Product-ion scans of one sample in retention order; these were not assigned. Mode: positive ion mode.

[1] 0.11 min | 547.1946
strong (>30%): 337.1046
medium (5-30%): 233.0792 338.1096

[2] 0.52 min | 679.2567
strong (>30%): 337.1052 365.1356
medium (5-30%): 338.1086 366.1392

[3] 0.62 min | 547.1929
strong (>30%): 337.1046
medium (5-30%): 233.0780 338.1076

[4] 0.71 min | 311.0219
strong (>30%): 105.0343 149.0598
medium (5-30%): 150.9836 197.0164 212.9837 238.9985
weak (<5%): 215.0235

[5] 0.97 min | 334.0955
strong (>30%): 149.0596
medium (5-30%): 105.0340 150.0617 215.0197
weak (<5%): 197.0121

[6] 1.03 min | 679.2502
strong (>30%): 337.1054 365.1369
medium (5-30%): 338.1034 366.1396 367.1430

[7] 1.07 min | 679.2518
strong (>30%): 337.1025 365.1370
medium (5-30%): 338.1071 366.1393

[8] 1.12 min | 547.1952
strong (>30%): 337.1044
medium (5-30%): 233.0793 338.1078

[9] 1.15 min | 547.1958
strong (>30%): 337.1053
medium (5-30%): 233.0792 338.1083

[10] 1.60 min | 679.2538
strong (>30%): 337.1052 365.1375
medium (5-30%): 338.1083 366.1414

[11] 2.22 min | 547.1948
strong (>30%): 337.1051
medium (5-30%): 233.0782 338.1074

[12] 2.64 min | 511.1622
strong (>30%): 233.0791 301.0719
medium (5-30%): 156.0128 215.0180 234.0784 283.0314 302.0742 303.0687 371.0669

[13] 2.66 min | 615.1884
strong (>30%): 337.1040
medium (5-30%): 156.0089 271.0300 301.0729 338.1082
weak (<5%): 337.0488 339.1105

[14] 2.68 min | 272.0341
strong (>30%): 92.0505 108.0448 156.0112
medium (5-30%): 93.0532 109.0486 110.0605 116.0288 120.0549 157.0146
weak (<5%): 158.0065

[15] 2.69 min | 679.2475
strong (>30%): 337.1057 365.1355
medium (5-30%): 338.1094 366.1391

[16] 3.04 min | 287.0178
strong (>30%): 92.0502 108.0448 156.0115
medium (5-30%): 109.0481 110.0605 130.0170 157.0140 158.0080
weak (<5%): 120.0559 132.0130

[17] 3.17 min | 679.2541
strong (>30%): 337.1061 365.1369
medium (5-30%): 338.1076 366.1385

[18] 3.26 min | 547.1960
strong (>30%): 337.1052
medium (5-30%): 233.0788 338.1086

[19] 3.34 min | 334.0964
strong (>30%): 149.0601
medium (5-30%): 105.0338 150.0612 197.0122 215.0228
weak (<5%): 178.9995 285.0680

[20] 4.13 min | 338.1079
strong (>30%): 215.0226 338.1094
medium (5-30%): 108.0755 149.0572 179.0030 197.0133 267.0526 285.0643

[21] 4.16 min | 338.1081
strong (>30%): 215.0227 338.1053
medium (5-30%): 105.0337 179.0007 197.0137

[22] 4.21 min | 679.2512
strong (>30%): 337.1064 365.1364
medium (5-30%): 338.1087 366.1410

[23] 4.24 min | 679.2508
strong (>30%): 337.1042 365.1364
medium (5-30%): 338.1073 366.1385

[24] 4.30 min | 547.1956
strong (>30%): 337.1051
medium (5-30%): 233.0782 338.1091

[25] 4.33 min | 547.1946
strong (>30%): 337.1046
medium (5-30%): 233.0765 338.1090

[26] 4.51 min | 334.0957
strong (>30%): 105.0337 149.0598
medium (5-30%): 150.0629 179.0049 197.0114 215.0220 285.0635

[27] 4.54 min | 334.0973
strong (>30%): 149.0596
medium (5-30%): 105.0340 150.0645 179.0003 197.0138 215.0231

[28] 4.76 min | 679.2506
strong (>30%): 337.1041 365.1367
medium (5-30%): 338.1078 366.1387

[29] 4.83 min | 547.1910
strong (>30%): 337.1048
medium (5-30%): 233.0784 338.1077

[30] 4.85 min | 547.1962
strong (>30%): 337.1046
medium (5-30%): 233.0776 338.1084

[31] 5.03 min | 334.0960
strong (>30%): 105.0334 149.0604
medium (5-30%): 150.0633 179.0011 197.0125 215.0229
weak (<5%): 149.0309 285.0648

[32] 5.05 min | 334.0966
strong (>30%): 105.0333 149.0595
medium (5-30%): 95.0511 150.0643 197.0112 215.0238
weak (<5%): 178.9991

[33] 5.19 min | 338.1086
strong (>30%): 160.9925 215.0221 338.1060
medium (5-30%): 197.0101 285.0638

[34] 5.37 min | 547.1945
strong (>30%): 337.1046
medium (5-30%): 233.0776 338.1075

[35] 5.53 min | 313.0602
strong (>30%): 268.0966
medium (5-30%): 105.0337 149.0598 212.1068 269.0999 286.1076

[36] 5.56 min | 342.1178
strong (>30%): 268.0967 334.0952
medium (5-30%): 105.0338 163.0757 212.1079 269.1003 286.1074 298.0730 314.0858 316.0876 319.0957 328.1009 333.1099 335.0976 342.1173
weak (<5%): 184.1118

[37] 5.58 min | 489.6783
strong (>30%): 328.1015 333.1132 342.1172
medium (5-30%): 268.0967 314.0858 319.0984 329.1046 334.0990 343.1200 388.1067 489.6765
weak (<5%): 269.0976 316.0865

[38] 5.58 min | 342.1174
strong (>30%): 163.0752 268.0973 334.0976
medium (5-30%): 105.0337 212.1055 269.0994 286.1102 298.0746 314.0872 316.0903 319.0972 328.1031 333.1145 342.1189
weak (<5%): 335.1025

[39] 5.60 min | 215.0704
strong (>30%): 184.1127 212.1070
medium (5-30%): 103.0077 105.0341 121.0130 156.0804 185.1131 196.1158 197.0081 213.1079

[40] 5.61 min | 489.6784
strong (>30%): 328.1015 333.1116 342.1173
medium (5-30%): 268.0970 305.0798 314.0858 319.0969 334.1014 343.1185 388.1046 489.6796
weak (<5%): 329.1049

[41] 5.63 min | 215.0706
strong (>30%): 184.1131 212.1068
medium (5-30%): 84.9974 90.9019 103.0085 105.0361 139.0277 156.0778 162.0952 185.1174 190.0457 197.0121 213.1090

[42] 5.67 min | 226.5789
strong (>30%): 105.0349 184.1102 212.1087
medium (5-30%): 213.1100

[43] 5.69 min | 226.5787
strong (>30%): 103.0041 105.0346 184.1120 212.1096
medium (5-30%): 131.9757 149.0531 150.9845 190.0489 213.1151

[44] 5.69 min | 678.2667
strong (>30%): 336.1210 365.1346
medium (5-30%): 337.1091 338.1098 366.1421

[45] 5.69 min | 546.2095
strong (>30%): 336.1203 337.1052
medium (5-30%): 233.0761 338.1081

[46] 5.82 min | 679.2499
strong (>30%): 337.1042 365.1360
medium (5-30%): 336.1230 338.1092 366.1396

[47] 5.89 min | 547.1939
strong (>30%): 337.1045
medium (5-30%): 233.0795 338.1089
weak (<5%): 339.1162

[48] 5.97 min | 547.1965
strong (>30%): 337.1049
medium (5-30%): 233.0809 338.1071

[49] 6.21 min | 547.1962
strong (>30%): 337.1044
medium (5-30%): 233.0761 338.1079
weak (<5%): 234.0828

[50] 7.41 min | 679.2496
strong (>30%): 337.1027 365.1367
medium (5-30%): 338.1087 366.1408
weak (<5%): 677.4150

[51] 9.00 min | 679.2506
strong (>30%): 337.1049 365.1369
medium (5-30%): 338.1118 366.1380
weak (<5%): 677.4157

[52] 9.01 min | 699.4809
strong (>30%): 699.4774 699.9794
weak (<5%): 698.4276 698.4695

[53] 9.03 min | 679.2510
strong (>30%): 337.1049 365.1362
medium (5-30%): 338.1071 366.1393 367.1403

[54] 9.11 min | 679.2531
strong (>30%): 337.1042 365.1367 381.3842 645.6301
medium (5-30%): 338.1094 364.3591 366.1394 382.3905 646.6343

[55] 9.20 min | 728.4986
strong (>30%): 728.4962
weak (<5%): 337.1091

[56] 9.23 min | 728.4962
strong (>30%): 728.4979
medium (5-30%): 337.1035
weak (<5%): 447.3013

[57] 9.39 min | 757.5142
strong (>30%): 757.5178
medium (5-30%): 184.0744

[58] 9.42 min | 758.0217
strong (>30%): 758.0221
medium (5-30%): 756.5074
weak (<5%): 184.0712

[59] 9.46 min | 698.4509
strong (>30%): 698.4521
medium (5-30%): 337.0947 384.3314 401.3498 675.4362 675.9547

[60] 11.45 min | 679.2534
strong (>30%): 337.1075 365.1346
medium (5-30%): 288.8781 338.1091 366.1384 677.4108
weak (<5%): 270.8661

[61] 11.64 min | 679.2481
strong (>30%): 337.1045 365.1358
medium (5-30%): 288.8767 338.1080 366.1398 677.4050

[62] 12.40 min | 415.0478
strong (>30%): 105.0342 149.0596 283.0259
medium (5-30%): 150.0611 150.9818 168.9957 195.0100 212.9855 239.0001 265.0137 284.0301
weak (<5%): 220.9901 230.9961 257.0070

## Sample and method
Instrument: maXis
Preparation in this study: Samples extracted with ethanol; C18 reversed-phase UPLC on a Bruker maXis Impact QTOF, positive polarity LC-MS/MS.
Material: standard mix
Method: C18 RP-UPLC maXis Impact positive mode
Run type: standard
